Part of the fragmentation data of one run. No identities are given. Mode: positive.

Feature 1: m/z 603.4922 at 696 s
major (above 50% of base peak): 603.4870 | moderate (10-50%): 177.1261	207.1022	263.1621	586.4240 | minor (below 10%): 87.0445	89.0611	121.0645	133.0897	134.0857	137.1319	195.1004	309.2779	312.2896	335.1229	360.3529	475.2363	586.3888

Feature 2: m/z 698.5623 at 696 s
major (above 50% of base peak): 619.5189 | moderate (10-50%): 332.2975	374.3430	416.3869	680.6220 | minor (below 10%): 80.0494	304.2583	378.3688	380.3771	381.2892	577.4704	621.6339	662.5941	662.6219	662.6422	663.5659	663.5865	681.6328

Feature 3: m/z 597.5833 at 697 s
major (above 50% of base peak): 579.5494 | moderate (10-50%): 561.5413 | minor (below 10%): 91.0596	259.2468	273.2659	278.2906	279.2941	306.3072	307.3294	320.3288	324.3231	325.3333	338.3364	530.5260	533.5428	551.5746	578.5673	597.5839

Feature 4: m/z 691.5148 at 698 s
major (above 50% of base peak): 151.0616	691.5131 | minor (below 10%): 110.0341	413.2510

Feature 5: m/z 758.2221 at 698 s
major (above 50% of base peak): 281.0518	758.2220 | moderate (10-50%): 221.0854	341.0174	355.0696	415.0392	429.0881	503.1088 | minor (below 10%): 73.0484	147.0651	207.0317	267.0001	295.1067	299.0652	326.9690	342.0242	667.6057	695.6422

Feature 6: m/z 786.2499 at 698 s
major (above 50% of base peak): 102.1298	281.0424	341.0157	669.6315 | moderate (10-50%): 147.0641	207.0266	221.0845	281.0673	326.9668	786.2536 | minor (below 10%): 73.0450

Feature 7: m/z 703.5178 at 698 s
major (above 50% of base peak): 667.6038	668.6166 | moderate (10-50%): 384.3260	385.3290	386.3379	387.3455	401.3529	402.3562	403.3622	685.6097	686.6248 | minor (below 10%): 105.0705	356.3039	404.3743	618.5470	640.5825	665.6048	666.5848

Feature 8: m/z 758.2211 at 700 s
major (above 50% of base peak): 281.0517	758.2202 | moderate (10-50%): 147.0647	221.0860	341.0185	355.0680	415.0371	429.0893	503.1068 | minor (below 10%): 73.0495	207.0348	266.9974	295.1026	326.9663	359.0245	475.0073	663.5861	667.6178

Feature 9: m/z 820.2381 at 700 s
major (above 50% of base peak): 80.0512	667.6014	685.5969 | moderate (10-50%): 703.6268 | minor (below 10%): 136.1080

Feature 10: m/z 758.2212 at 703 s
major (above 50% of base peak): 281.0513	758.2202 | moderate (10-50%): 221.0832	341.0176	355.0705	415.0381	429.0869	503.1064 | minor (below 10%): 73.0484	147.0653	207.0341	266.9972	295.1019	326.9688	386.3413	414.3728	667.6046	695.6482

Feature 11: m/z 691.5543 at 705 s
major (above 50% of base peak): 164.0917 | moderate (10-50%): 151.0603	165.0944 | minor (below 10%): 379.3297

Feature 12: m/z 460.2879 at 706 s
major (above 50% of base peak): 255.1480	297.1964	339.2365	381.2924 | moderate (10-50%): 60.0827	94.0654	136.1102	213.1073 | minor (below 10%): 80.0549	89.0603	94.0756	119.0844	213.0956

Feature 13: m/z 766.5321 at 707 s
major (above 50% of base peak): 766.5281 | moderate (10-50%): 102.1304	631.4713	690.5276 | minor (below 10%): 89.0610	149.1327	164.0911	403.3565	631.5116	690.5777

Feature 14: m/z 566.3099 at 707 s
major (above 50% of base peak): 163.0732	278.2867 | moderate (10-50%): 107.0473	147.0882	159.0759	177.0868	236.2402	264.2744	282.2879	296.3065	310.2946	325.1435	372.0531	396.1821	548.5226	548.5855 | minor (below 10%): 121.0649	195.0265

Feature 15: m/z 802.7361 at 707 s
major (above 50% of base peak): 667.6041	802.7396 | moderate (10-50%): 102.1279	665.5833	703.6557 | minor (below 10%): 118.1178	341.3115	385.3214	385.3422	402.3623	667.6334	701.6175

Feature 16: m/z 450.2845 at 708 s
major (above 50% of base peak): 133.0644	147.0809 | moderate (10-50%): 105.0725	107.0486	119.0853	163.0780	165.0859	181.0846	349.1675	391.2045 | minor (below 10%): 135.0840	145.0627	145.0704	149.0199	173.0795	223.1289	223.1346	373.1947

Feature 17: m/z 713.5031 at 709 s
major (above 50% of base peak): 414.3708	466.4637	668.6216	695.6493 | moderate (10-50%): 384.3229	385.3214	386.3293	387.3503	403.3579	431.3964	466.4352	484.4708	484.4916	667.5955	667.6521	695.6193	695.6931	696.6179

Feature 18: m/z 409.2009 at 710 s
major (above 50% of base peak): 409.1975 | moderate (10-50%): 107.0502	133.0630	134.0668	181.0833	182.0886 | minor (below 10%): 91.0565	105.0658	108.0525	147.0790	148.0819	149.0232	182.0973

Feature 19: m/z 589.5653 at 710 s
major (above 50% of base peak): 589.5664 | moderate (10-50%): 173.0796	571.5406	571.5707	573.2916 | minor (below 10%): 89.0600	129.0582	325.3233	395.1781

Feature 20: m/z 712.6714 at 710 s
major (above 50% of base peak): 667.6111 | moderate (10-50%): 384.3249	386.3362	401.3464	403.3642	649.6595	667.5837	667.6879	681.6140	705.5463	705.5962	705.6794	712.6634 | minor (below 10%): 645.6013	648.6194	667.6492	695.6187	695.6447

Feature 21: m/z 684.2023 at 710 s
major (above 50% of base peak): 386.3395	667.6088 | moderate (10-50%): 341.0139	384.3219	401.3504	403.3660	429.0835	648.6476	666.5936	684.1973 | minor (below 10%): 105.0708	355.0672	355.3006	384.3383	385.3223	648.5853	666.6188	666.6487

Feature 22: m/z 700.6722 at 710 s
major (above 50% of base peak): 665.5967 | moderate (10-50%): 358.3099	384.3246	386.3435	401.3531	641.5923	683.6085 | minor (below 10%): 105.0697	117.0697	355.2932	367.2970	375.3315	382.2960	400.3344	402.3690	403.3717	664.5851	682.6276

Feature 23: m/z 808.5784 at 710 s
major (above 50% of base peak): 723.5938 | moderate (10-50%): 808.5826 | minor (below 10%): 163.1503	358.3066	384.3146	384.3368	386.3435	724.6178	791.5333

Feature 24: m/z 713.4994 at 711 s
major (above 50% of base peak): 466.4641	484.4719	668.6236 | moderate (10-50%): 105.0670	355.2992	384.3137	384.3248	385.3260	387.3415	401.3576	402.3507	404.3793	414.3691	431.4054	668.5793	682.6365	695.6448 | minor (below 10%): 386.3568

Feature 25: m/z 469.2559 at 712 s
major (above 50% of base peak): 469.2497 | minor (below 10%): 353.1411

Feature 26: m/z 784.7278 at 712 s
major (above 50% of base peak): 667.6122 | moderate (10-50%): 384.3315	386.3391	401.3628	403.3656	663.5518	663.5751	685.6065	685.6282	784.7231 | minor (below 10%): 100.1119	102.1293	122.0942	386.3617	663.5980	683.6960	724.5976	724.6115

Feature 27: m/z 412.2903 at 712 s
major (above 50% of base peak): 100.1115 | moderate (10-50%): 59.0505	83.0845 | minor (below 10%): 89.0590

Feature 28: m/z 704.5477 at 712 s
major (above 50% of base peak): 704.5450 | moderate (10-50%): 164.0939	669.6168 | minor (below 10%): 385.3321	386.3319	387.3458	388.3510	402.3488	403.3555	404.3705	405.3658	641.5791	666.5966	668.6013	668.6437	686.6253	687.4974	687.6309

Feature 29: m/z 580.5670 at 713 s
major (above 50% of base peak): 562.5519 | moderate (10-50%): 284.2940	580.5619 | minor (below 10%): 67.0557	81.0700	109.1026	123.1166	254.2818	256.2628	266.2828	296.2993	302.3000	306.3155	320.3288	324.3186	324.3343	342.3320	544.5303

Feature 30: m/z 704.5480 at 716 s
major (above 50% of base peak): 668.6055	669.6142 | moderate (10-50%): 164.0917	384.3286	385.3259	386.3350	387.3411	388.3442	402.3513	403.3611	404.3604	686.6212	687.6311	704.5456 | minor (below 10%): 401.3521	402.3650	666.6064	669.5807

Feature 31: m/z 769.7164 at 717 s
major (above 50% of base peak): 470.4358	751.6978 | moderate (10-50%): 384.3256	401.3484	487.4449	487.4716	665.5984	701.6126	704.5417	704.6117	704.6558	751.7418	769.7118 | minor (below 10%): 102.1264	131.0849	387.3381	388.3432	674.6755

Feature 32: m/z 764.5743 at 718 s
major (above 50% of base peak): 647.6306	647.6585	665.6702 | moderate (10-50%): 100.1142	102.1282	381.3831	383.4041	465.3585	647.5021	665.6457	667.6321	669.6190	679.5293	679.5687	683.5984	705.6353	747.3464 | minor (below 10%): 366.3724

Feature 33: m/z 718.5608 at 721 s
major (above 50% of base peak): 665.5975	701.6183 | moderate (10-50%): 384.3265	401.3527	683.6086 | minor (below 10%): 105.0705	131.0858	355.2994	367.3033	718.5634

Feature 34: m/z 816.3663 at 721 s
major (above 50% of base peak): 384.3262	816.3684 | moderate (10-50%): 355.2900	401.3532	636.6068	654.5908	665.5836	681.6479 | minor (below 10%): 133.0617	145.0677	163.0733	215.1790	251.1028	280.2517	636.5804	654.5619	665.5461	665.6122

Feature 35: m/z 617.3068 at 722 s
major (above 50% of base peak): 617.3015 | minor (below 10%): 89.0592	177.1157	237.0826	336.3312	351.0948	460.2758	460.2939	497.1958	600.4319

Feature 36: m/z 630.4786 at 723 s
major (above 50% of base peak): 358.3194	613.4437	630.4846 | moderate (10-50%): 89.0597	133.0823	181.0803	195.0296	612.5817	613.6011 | minor (below 10%): 177.1194

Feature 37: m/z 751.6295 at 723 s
major (above 50% of base peak): 679.6010 | moderate (10-50%): 679.5499 | minor (below 10%): 679.6392

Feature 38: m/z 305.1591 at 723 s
major (above 50% of base peak): 305.1599 | moderate (10-50%): 91.0536	92.0578 | minor (below 10%): 58.0671	65.0386	66.0477	212.2428	213.2388

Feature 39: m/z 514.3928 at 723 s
major (above 50% of base peak): 497.3532 | moderate (10-50%): 45.0366	89.0591	133.0852	259.2303 | minor (below 10%): 101.0617

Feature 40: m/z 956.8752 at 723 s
major (above 50% of base peak): 639.5837	939.8582 | moderate (10-50%): 358.3162	375.3355	384.3300	401.3500	921.8174	921.8605	939.8116 | minor (below 10%): 117.0710	495.2843	640.5585	641.6149	665.5934	680.5718	680.6024	939.9365

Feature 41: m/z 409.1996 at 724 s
major (above 50% of base peak): 107.0489	133.0654	134.0649 | moderate (10-50%): 57.0353	105.0717	108.0544	135.0806	147.0812	149.0215	181.0832	182.0840	223.1365

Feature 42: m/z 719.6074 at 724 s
major (above 50% of base peak): 666.6013 | moderate (10-50%): 384.3281	385.3298	401.3518	402.3540	684.6088	702.6210 | minor (below 10%): 105.0707	117.0706	131.0846	355.2997	356.3013	367.2986	368.3034	665.5824	719.6110

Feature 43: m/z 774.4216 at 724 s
major (above 50% of base peak): 384.3271	665.5939	701.6169 | moderate (10-50%): 74.0983	385.3309	401.3482	402.3615	403.3803	666.5832	666.6087	667.5864	683.5994	693.6396	729.6575	774.4244 | minor (below 10%): 665.6329	685.5975	696.6498

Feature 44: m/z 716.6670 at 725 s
major (above 50% of base peak): 401.3520	639.5817	657.5989	681.5945 | moderate (10-50%): 355.3136	358.3033	375.3328	384.3185	384.3358	386.3426	388.3477	576.5707	576.6031	667.6071	685.6309	699.6053 | minor (below 10%): 385.3238	400.3450

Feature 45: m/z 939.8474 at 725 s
major (above 50% of base peak): 639.5811	939.8409 | moderate (10-50%): 358.3116	375.3402	384.3246	401.3510	921.8380 | minor (below 10%): 355.3078	384.3452	640.5862	665.5971	921.7966

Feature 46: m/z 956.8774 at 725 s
major (above 50% of base peak): 639.5818	939.8475 | moderate (10-50%): 358.3109	375.3350	384.3238	401.3613	921.8159 | minor (below 10%): 401.3305	921.8478	921.8768	938.8632	939.7847

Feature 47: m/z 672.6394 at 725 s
major (above 50% of base peak): 655.6060 | moderate (10-50%): 344.3357	372.3235	386.3401	389.3602	403.3703	616.5776	654.6073 | minor (below 10%): 86.0982	105.0731	122.0933	133.0853	145.1033	269.2467	389.3371	400.3500	654.5658

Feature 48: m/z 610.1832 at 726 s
major (above 50% of base peak): 355.0699	610.1815 | moderate (10-50%): 221.0833	266.9980	281.0522	592.5609 | minor (below 10%): 73.0490	147.0672	149.0464	282.2762	299.3133	310.3022	384.9496	400.9778	400.9974	415.0311	489.0419	565.5682

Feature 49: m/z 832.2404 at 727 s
major (above 50% of base peak): 355.0697	832.2401 | moderate (10-50%): 221.0865	281.0497	341.0191	429.0888 | minor (below 10%): 73.0493	147.0640	207.0303	267.0038	295.1017	326.9680	400.9820	415.0313	429.1113	503.1027	577.1333	815.2304

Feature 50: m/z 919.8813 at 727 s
major (above 50% of base peak): 619.6097	919.8753 | moderate (10-50%): 901.8552 | minor (below 10%): 100.1113	147.0670	221.0889	266.9973	355.0473	355.0604	355.0783	355.3638	381.3831	415.0311	619.6735	832.2360	901.8098

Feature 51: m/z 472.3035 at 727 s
major (above 50% of base peak): 100.1116 | moderate (10-50%): 55.0580	81.0559	83.0876	315.1765 | minor (below 10%): 85.1039	133.0882	209.1171

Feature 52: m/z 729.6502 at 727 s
major (above 50% of base peak): 401.3514	666.6002	667.6185	670.6105	684.6208	693.6081	693.6418 | moderate (10-50%): 384.3114	384.3302	386.3378	412.3555	429.3830	666.6450	670.6372	685.6294	694.6313	711.6461	729.6454

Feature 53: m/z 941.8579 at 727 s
major (above 50% of base peak): 941.8486 | moderate (10-50%): 640.5863	641.6003 | minor (below 10%): 358.3043	377.3393	384.3216	401.3578	923.8871

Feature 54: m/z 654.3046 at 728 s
major (above 50% of base peak): 654.3064 | moderate (10-50%): 163.0746	636.5857 | minor (below 10%): 107.0504	133.0624	145.0618	159.0796	177.0940	189.0887	197.0606	207.1098	249.0888	289.1212	325.1403	397.1360	555.5302	619.2659	637.3876

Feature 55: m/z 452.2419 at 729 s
major (above 50% of base peak): 80.0510 | moderate (10-50%): 133.0639	134.0613 | minor (below 10%): 60.0834	85.1053	105.0707	106.0743	133.0917	181.0907

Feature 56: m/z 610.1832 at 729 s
major (above 50% of base peak): 355.0692	610.1862 | moderate (10-50%): 221.0875	267.0008	281.0520	400.9878 | minor (below 10%): 73.0473	147.0663	207.0259	299.2938	326.9639	356.0713	371.1090	415.0066	415.0475	418.9955	565.5739	565.5866

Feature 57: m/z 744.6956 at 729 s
major (above 50% of base peak): 667.6130 | moderate (10-50%): 384.3287	386.3427	401.3542	403.3699	685.6185	744.6851 | minor (below 10%): 105.0696	131.0849	281.0507	355.2979	385.3352	397.3834	401.3295	663.5643	681.6317

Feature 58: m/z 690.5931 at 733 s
major (above 50% of base peak): 690.5993 | minor (below 10%): 45.0376	159.1162	177.1101	355.3020	401.3612	646.5782

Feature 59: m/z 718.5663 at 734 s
major (above 50% of base peak): 665.5948 | moderate (10-50%): 384.3248	401.3516	683.6053	701.6176 | minor (below 10%): 105.0698	117.0691	131.0850	164.0931	355.2996	367.2961	718.5590

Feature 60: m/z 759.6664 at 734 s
major (above 50% of base peak): 384.3238	665.6013 | moderate (10-50%): 74.0994	281.0518	300.2465	355.0769	355.2952	401.3584	505.1058	668.6224	683.5869	686.6110	686.6375	696.6324	696.6620	701.6127	714.6716	742.7100

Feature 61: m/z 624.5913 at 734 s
major (above 50% of base peak): 606.5764 | moderate (10-50%): 334.3456	352.3616	624.5886 | minor (below 10%): 95.0845	272.2568	338.3416	348.3629	588.5372	588.5612	588.5851	606.6362	607.5822

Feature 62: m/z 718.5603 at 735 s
major (above 50% of base peak): 665.5970 | moderate (10-50%): 384.3251	401.3516	683.6071	701.6177 | minor (below 10%): 105.0690	131.0851	164.0938	355.2990	367.2979	718.5540

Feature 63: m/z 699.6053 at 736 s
major (above 50% of base peak): 663.5709	681.6003 | moderate (10-50%): 355.2898	384.3246	399.3373	401.3511	417.3925	618.5793	620.5391	636.5881	663.6047	664.5905	665.5966	699.5961 | minor (below 10%): 298.2757	636.5990	663.5266	663.6320

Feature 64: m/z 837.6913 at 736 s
major (above 50% of base peak): 666.5939	702.6288 | moderate (10-50%): 384.3172	384.3464	385.3356	577.5735 | minor (below 10%): 195.0325

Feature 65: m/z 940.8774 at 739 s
major (above 50% of base peak): 384.3252	639.5829	667.6160	923.8788 | moderate (10-50%): 358.3109	385.3198	386.3450	401.3513	401.3706	403.3603	640.5815	665.5801	666.5994	666.6476	667.6409	923.7936	923.8138	940.8781

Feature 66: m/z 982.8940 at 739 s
major (above 50% of base peak): 665.5966	965.8602 | moderate (10-50%): 384.3183	401.3534	663.5906	667.6029	683.6216	947.8453	965.9047 | minor (below 10%): 386.3396	402.3557	429.0751	667.6490	683.5915	923.7992	947.8941	964.8352	964.8537

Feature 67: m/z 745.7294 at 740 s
major (above 50% of base peak): 668.6139 | moderate (10-50%): 384.3245	385.3296	386.3394	387.3402	401.3514	665.5941	686.6257	701.6192 | minor (below 10%): 402.3526	403.3654	404.3709	667.5866	667.6229	682.6063	683.6042	700.6160	701.5879

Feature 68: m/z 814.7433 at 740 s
major (above 50% of base peak): 114.1268	683.6229 | moderate (10-50%): 113.1042	113.1100	130.1632	158.1596	384.3307	386.3464	387.3493	652.6108	665.5795	665.5966	666.6057	668.6074	668.6348	701.5895	701.6661 | minor (below 10%): 122.0996

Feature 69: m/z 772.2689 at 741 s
major (above 50% of base peak): 281.0404	665.5955	695.6519 | moderate (10-50%): 147.0656	207.0347	221.0818	295.1115	369.1270	384.3290	384.3387	414.3701	695.6251	713.6119	713.6931	772.2767 | minor (below 10%): 72.0823	401.3452	695.5916

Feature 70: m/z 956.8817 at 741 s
major (above 50% of base peak): 665.5955	939.8452 | moderate (10-50%): 384.3221	401.3500	921.8298 | minor (below 10%): 375.3401	639.5598	639.5936	683.6041	921.8751	939.9175	940.8401

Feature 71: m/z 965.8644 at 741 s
major (above 50% of base peak): 665.5951	965.8701 | moderate (10-50%): 384.3206	401.3580	647.6418	664.6338	683.5928	947.8260	947.8630 | minor (below 10%): 100.1165	382.3953	386.3412	646.6335	666.5997	667.6066	947.9304	947.9695

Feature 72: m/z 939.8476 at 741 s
major (above 50% of base peak): 665.5979	939.8405 | moderate (10-50%): 384.3267	401.3502 | minor (below 10%): 355.2941	358.3082	375.3432	639.5717	683.6055	683.6487	921.8021	921.8196	921.8513

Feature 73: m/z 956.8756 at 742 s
major (above 50% of base peak): 665.5955	939.8483 | moderate (10-50%): 384.3248	401.3510	683.6032	921.8344 | minor (below 10%): 355.2906	639.5779	666.6127	940.8351	956.8869

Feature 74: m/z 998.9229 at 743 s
major (above 50% of base peak): 665.5942	939.8445 | moderate (10-50%): 384.3264	401.3552	669.6201	683.5953	939.7980	939.8868	998.9114 | minor (below 10%): 576.5617	653.5945	665.6610	666.5902	681.5928	683.6251	921.8196	921.8595	981.8555

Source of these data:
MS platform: TripleTOF 5600
Run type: pooled QC
Method: positive mode, TripleTOF 5600
Dataset: Nitrogen deposition soil samples
Tags: untargeted soil metabolomics
